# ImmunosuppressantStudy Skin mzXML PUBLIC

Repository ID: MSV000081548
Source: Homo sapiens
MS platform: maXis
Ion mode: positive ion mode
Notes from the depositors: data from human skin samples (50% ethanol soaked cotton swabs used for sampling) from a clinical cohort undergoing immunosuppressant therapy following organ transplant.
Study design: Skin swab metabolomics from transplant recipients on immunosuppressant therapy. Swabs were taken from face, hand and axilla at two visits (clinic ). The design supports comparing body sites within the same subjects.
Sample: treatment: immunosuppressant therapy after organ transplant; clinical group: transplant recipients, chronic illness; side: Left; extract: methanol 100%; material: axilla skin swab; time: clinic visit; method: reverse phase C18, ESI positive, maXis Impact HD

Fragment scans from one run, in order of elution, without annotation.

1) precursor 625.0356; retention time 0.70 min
<peaks>
351.960 [30]
393.971 [50]
413.975 [55]
415.972 [32]
455.987 [50]
477.987 [74]
540.006 [163]
541.008 [39]
558.016 [44]
622.029 [999]
623.031 [344]
</peaks>

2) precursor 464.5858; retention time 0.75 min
<peaks>
96.032 [336]
125.053 [635]
126.004 [411]
131.003 [430]
134.064 [486]
154.076 [560]
169.036 [831]
173.046 [327]
191.058 [999]
196.094 [318]
209.068 [775]
231.967 [373]
251.917 [327]
289.957 [364]
</peaks>

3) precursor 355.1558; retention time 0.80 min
<peaks>
133.019 [171]
151.027 [321]
167.024 [148]
169.039 [323]
171.033 [229]
173.049 [359]
189.044 [251]
191.059 [876]
192.062 [123]
207.056 [395]
209.070 [999]
219.053 [629]
220.056 [130]
237.064 [656]
</peaks>

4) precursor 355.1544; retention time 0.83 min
<peaks>
112.991 [145]
151.029 [349]
167.021 [207]
171.034 [251]
173.048 [306]
189.044 [147]
191.059 [547]
207.055 [565]
209.069 [981]
210.071 [152]
219.053 [999]
220.058 [218]
237.064 [940]
238.070 [135]
</peaks>

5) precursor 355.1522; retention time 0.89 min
<peaks>
115.007 [206]
149.013 [217]
151.029 [342]
167.025 [327]
171.034 [473]
173.050 [430]
189.044 [519]
191.059 [849]
207.054 [575]
209.070 [997]
210.073 [224]
219.053 [999]
220.060 [236]
237.065 [875]
</peaks>

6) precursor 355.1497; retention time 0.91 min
<peaks>
112.992 [143]
133.019 [97]
149.011 [131]
151.028 [428]
167.022 [161]
169.040 [94]
171.034 [210]
173.049 [336]
189.043 [320]
191.059 [622]
207.054 [373]
209.070 [999]
219.055 [820]
237.064 [607]
</peaks>

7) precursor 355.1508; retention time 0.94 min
<peaks>
112.992 [218]
131.005 [214]
149.012 [187]
167.024 [248]
171.033 [537]
173.049 [545]
189.043 [400]
191.059 [893]
207.054 [928]
209.070 [999]
219.054 [960]
220.056 [226]
237.065 [982]
238.068 [199]
</peaks>

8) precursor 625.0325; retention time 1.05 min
<peaks>
331.956 [32]
393.972 [49]
455.986 [33]
475.991 [38]
477.989 [83]
540.006 [138]
541.009 [52]
558.015 [44]
622.029 [999]
623.031 [349]
</peaks>

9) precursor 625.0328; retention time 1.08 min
<peaks>
393.970 [42]
455.988 [42]
475.993 [45]
477.988 [66]
540.005 [155]
541.009 [32]
558.017 [45]
622.028 [999]
623.030 [316]
</peaks>

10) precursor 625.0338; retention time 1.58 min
<peaks>
393.969 [39]
413.976 [36]
455.986 [32]
475.995 [36]
477.989 [56]
540.005 [142]
541.009 [37]
558.015 [55]
622.029 [999]
623.031 [381]
</peaks>

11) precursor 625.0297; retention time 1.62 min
<peaks>
393.971 [48]
415.971 [32]
475.994 [50]
477.990 [70]
540.006 [180]
541.008 [62]
558.017 [52]
622.028 [999]
623.032 [387]
</peaks>

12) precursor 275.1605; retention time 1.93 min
<peaks>
83.065 [140]
83.085 [69]
84.046 [855]
101.073 [71]
111.079 [421]
112.083 [61]
128.107 [75]
129.964 [63]
130.018 [53]
130.051 [999]
131.052 [79]
147.080 [207]
191.060 [65]
257.124 [65]
</peaks>

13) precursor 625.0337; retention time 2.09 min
<peaks>
331.954 [36]
393.971 [42]
415.973 [32]
455.986 [41]
475.992 [54]
477.991 [71]
540.007 [174]
541.008 [57]
558.016 [59]
622.028 [999]
623.031 [337]
</peaks>

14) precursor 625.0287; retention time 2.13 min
<peaks>
393.970 [44]
413.976 [32]
455.988 [41]
475.994 [36]
477.988 [67]
540.005 [147]
541.007 [46]
558.017 [55]
622.028 [999]
623.031 [330]
</peaks>

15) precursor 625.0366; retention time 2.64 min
<peaks>
331.954 [33]
393.969 [30]
455.987 [34]
475.993 [42]
477.988 [83]
540.006 [176]
541.009 [46]
558.017 [48]
622.029 [999]
623.031 [337]
</peaks>

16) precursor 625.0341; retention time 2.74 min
<peaks>
393.971 [53]
413.976 [39]
455.987 [43]
475.993 [49]
477.990 [80]
540.005 [158]
541.008 [47]
558.015 [66]
622.028 [999]
623.031 [368]
</peaks>

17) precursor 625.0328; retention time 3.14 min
<peaks>
331.954 [35]
393.971 [51]
413.977 [32]
415.974 [32]
455.986 [42]
475.994 [55]
477.988 [58]
540.006 [154]
541.007 [34]
558.017 [59]
622.029 [999]
623.031 [377]
</peaks>

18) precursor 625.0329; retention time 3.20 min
<peaks>
393.971 [49]
413.977 [32]
415.973 [31]
455.987 [39]
475.993 [57]
477.988 [64]
540.005 [157]
541.008 [46]
558.016 [53]
622.029 [999]
623.032 [348]
</peaks>

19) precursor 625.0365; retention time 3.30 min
<peaks>
393.971 [39]
455.985 [42]
475.993 [44]
477.991 [54]
540.004 [161]
541.008 [44]
558.016 [62]
622.028 [999]
623.030 [369]
</peaks>

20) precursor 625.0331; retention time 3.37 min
<peaks>
393.969 [40]
413.975 [33]
455.985 [43]
475.992 [44]
477.988 [69]
540.004 [152]
541.008 [33]
558.016 [67]
622.028 [999]
623.031 [350]
</peaks>

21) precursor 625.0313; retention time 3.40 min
<peaks>
393.971 [52]
413.974 [35]
415.970 [35]
455.988 [37]
475.993 [57]
477.989 [78]
540.006 [183]
541.006 [48]
558.017 [66]
622.029 [999]
623.031 [356]
</peaks>

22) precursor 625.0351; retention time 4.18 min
<peaks>
331.955 [33]
393.969 [67]
413.978 [32]
415.972 [40]
455.986 [51]
475.995 [42]
477.990 [67]
478.989 [30]
540.005 [162]
541.011 [38]
558.015 [55]
622.029 [999]
623.032 [344]
</peaks>

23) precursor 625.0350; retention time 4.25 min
<peaks>
393.969 [46]
415.971 [31]
455.986 [33]
475.993 [45]
477.989 [79]
540.005 [184]
541.009 [35]
558.016 [72]
622.028 [999]
623.030 [320]
</peaks>

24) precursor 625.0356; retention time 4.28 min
<peaks>
331.954 [35]
393.969 [53]
413.974 [40]
455.987 [40]
475.993 [47]
477.989 [65]
540.005 [187]
541.007 [45]
558.016 [60]
622.028 [999]
623.030 [350]
</peaks>

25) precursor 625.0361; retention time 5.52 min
<peaks>
393.970 [56]
415.974 [31]
455.985 [32]
475.994 [43]
477.990 [63]
540.006 [165]
541.009 [66]
558.017 [85]
622.028 [999]
623.031 [433]
</peaks>

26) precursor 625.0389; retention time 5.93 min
<peaks>
331.955 [43]
393.969 [63]
413.978 [37]
455.987 [45]
475.989 [44]
477.988 [92]
540.005 [162]
541.008 [51]
558.015 [48]
622.029 [999]
623.031 [420]
</peaks>

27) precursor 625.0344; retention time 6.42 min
<peaks>
331.953 [51]
393.969 [51]
413.979 [37]
415.973 [47]
475.993 [43]
477.991 [96]
540.005 [144]
541.009 [73]
558.018 [119]
559.026 [36]
622.029 [999]
623.031 [383]
</peaks>

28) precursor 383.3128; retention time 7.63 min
<peaks>
97.067 [36]
114.088 [34]
153.051 [36]
181.085 [31]
257.296 [42]
383.310 [999]
</peaks>

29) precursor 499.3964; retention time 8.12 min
<peaks>
107.065 [62]
113.071 [67]
139.077 [53]
165.057 [51]
168.035 [55]
169.020 [64]
197.078 [53]
223.103 [60]
237.104 [51]
325.142 [38]
385.185 [51]
497.584 [67]
499.396 [999]
</peaks>

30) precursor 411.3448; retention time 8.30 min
<peaks>
80.952 [30]
98.035 [36]
105.076 [40]
137.135 [30]
175.151 [30]
181.089 [29]
189.018 [36]
213.113 [34]
240.090 [31]
301.144 [66]
345.226 [32]
409.324 [146]
411.345 [999]
</peaks>

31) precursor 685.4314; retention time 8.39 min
<peaks>
87.045 [104]
89.060 [62]
125.136 [73]
166.090 [79]
168.984 [71]
193.091 [83]
224.945 [62]
266.014 [71]
303.965 [64]
311.303 [66]
342.780 [62]
474.770 [64]
609.393 [87]
685.433 [999]
</peaks>

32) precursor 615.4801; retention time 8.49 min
<peaks>
123.042 [55]
163.057 [57]
195.975 [53]
197.077 [71]
251.141 [64]
254.926 [69]
333.090 [55]
333.174 [62]
429.117 [53]
453.225 [55]
469.008 [57]
483.230 [53]
538.334 [62]
615.481 [999]
</peaks>

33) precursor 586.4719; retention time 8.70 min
<peaks>
123.117 [34]
138.069 [34]
143.108 [39]
177.086 [34]
183.062 [38]
184.886 [38]
199.984 [41]
209.126 [44]
297.242 [36]
306.142 [35]
327.182 [38]
558.006 [65]
577.516 [51]
586.474 [999]
</peaks>

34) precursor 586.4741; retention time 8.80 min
<peaks>
585.417 [24]
585.472 [999]
586.265 [17]
586.426 [14]
586.474 [633]
</peaks>

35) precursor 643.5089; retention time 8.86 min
<peaks>
245.842 [34]
246.926 [36]
255.088 [35]
289.157 [46]
291.128 [48]
295.894 [36]
297.201 [39]
314.060 [40]
324.145 [38]
443.237 [34]
585.468 [34]
640.014 [46]
640.918 [68]
643.511 [999]
</peaks>

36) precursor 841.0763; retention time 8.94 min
<peaks>
87.046 [999]
115.076 [360]
117.093 [238]
175.134 [233]
175.175 [224]
200.120 [290]
203.127 [612]
233.179 [490]
261.173 [294]
279.181 [243]
287.187 [219]
341.198 [341]
417.252 [383]
823.541 [285]
</peaks>

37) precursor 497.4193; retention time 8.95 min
<peaks>
87.049 [59]
98.074 [47]
114.081 [42]
133.049 [43]
135.088 [51]
153.054 [45]
193.125 [61]
202.090 [41]
227.095 [46]
375.218 [45]
487.275 [43]
494.565 [304]
495.573 [91]
497.417 [999]
</peaks>

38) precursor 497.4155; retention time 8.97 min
<peaks>
123.040 [39]
123.077 [40]
148.009 [45]
179.110 [47]
209.077 [47]
224.095 [41]
253.120 [40]
263.160 [45]
311.152 [47]
369.200 [83]
373.022 [47]
494.566 [118]
495.573 [110]
497.417 [999]
</peaks>

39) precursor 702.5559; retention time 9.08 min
<peaks>
83.051 [16]
179.098 [18]
207.101 [17]
255.266 [17]
263.962 [17]
315.307 [18]
317.873 [26]
341.164 [17]
459.342 [22]
496.909 [17]
699.466 [18]
699.650 [17]
700.485 [24]
702.556 [999]
</peaks>

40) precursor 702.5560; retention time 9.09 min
<peaks>
233.021 [13]
301.169 [11]
317.173 [11]
452.284 [10]
521.188 [10]
700.003 [9]
702.555 [999]
</peaks>

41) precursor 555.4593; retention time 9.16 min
<peaks>
87.038 [74]
163.070 [66]
165.093 [62]
181.083 [94]
253.143 [68]
253.183 [80]
277.131 [68]
300.357 [66]
352.807 [92]
363.206 [66]
451.209 [66]
552.643 [94]
553.322 [80]
555.457 [999]
</peaks>

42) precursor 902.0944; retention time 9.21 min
<peaks>
87.046 [445]
99.086 [175]
203.128 [156]
255.157 [213]
261.171 [156]
417.251 [143]
475.326 [156]
638.972 [137]
881.571 [156]
899.101 [140]
899.622 [280]
900.094 [146]
900.142 [146]
902.096 [999]
</peaks>

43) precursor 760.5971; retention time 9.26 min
<peaks>
87.046 [27]
97.067 [26]
97.104 [28]
182.079 [26]
186.126 [25]
190.109 [28]
221.135 [23]
233.172 [32]
249.150 [24]
333.989 [25]
399.906 [25]
707.478 [25]
755.830 [25]
760.597 [999]
</peaks>

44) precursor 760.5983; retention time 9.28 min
<peaks>
101.074 [13]
175.133 [13]
760.598 [999]
</peaks>

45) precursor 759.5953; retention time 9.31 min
<peaks>
759.596 [999]
</peaks>

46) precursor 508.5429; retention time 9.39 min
<peaks>
87.979 [61]
101.073 [73]
123.046 [55]
256.265 [73]
263.127 [59]
276.131 [68]
277.141 [75]
282.313 [68]
284.299 [71]
285.296 [66]
341.358 [64]
465.272 [61]
506.322 [68]
508.544 [999]
</peaks>

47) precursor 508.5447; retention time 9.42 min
<peaks>
100.076 [81]
116.102 [83]
123.044 [106]
181.097 [75]
193.108 [81]
239.088 [79]
256.267 [159]
277.105 [108]
282.284 [75]
285.305 [77]
305.115 [79]
309.135 [77]
469.377 [90]
508.543 [999]
</peaks>

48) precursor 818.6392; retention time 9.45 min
<peaks>
89.064 [52]
254.141 [32]
296.927 [32]
309.139 [31]
345.172 [36]
357.122 [36]
360.393 [31]
401.113 [31]
454.269 [37]
561.374 [35]
729.565 [32]
763.870 [38]
815.028 [35]
818.640 [999]
</peaks>

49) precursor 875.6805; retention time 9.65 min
<peaks>
97.105 [15]
99.083 [16]
118.100 [22]
175.140 [30]
197.074 [15]
255.270 [19]
313.313 [17]
351.235 [20]
510.334 [19]
539.352 [17]
665.432 [14]
871.727 [15]
873.590 [26]
875.679 [999]
</peaks>

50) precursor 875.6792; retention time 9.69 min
<peaks>
113.128 [9]
117.092 [11]
170.032 [8]
239.098 [9]
313.303 [9]
402.810 [8]
436.787 [8]
609.421 [8]
855.557 [8]
871.687 [11]
872.710 [15]
873.081 [12]
873.678 [9]
875.679 [999]
</peaks>

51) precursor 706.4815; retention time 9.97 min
<peaks>
87.046 [102]
112.080 [99]
158.964 [138]
200.950 [72]
216.906 [72]
226.953 [999]
263.955 [88]
296.873 [110]
312.126 [88]
362.930 [119]
414.156 [91]
430.902 [55]
497.913 [88]
706.489 [77]
</peaks>
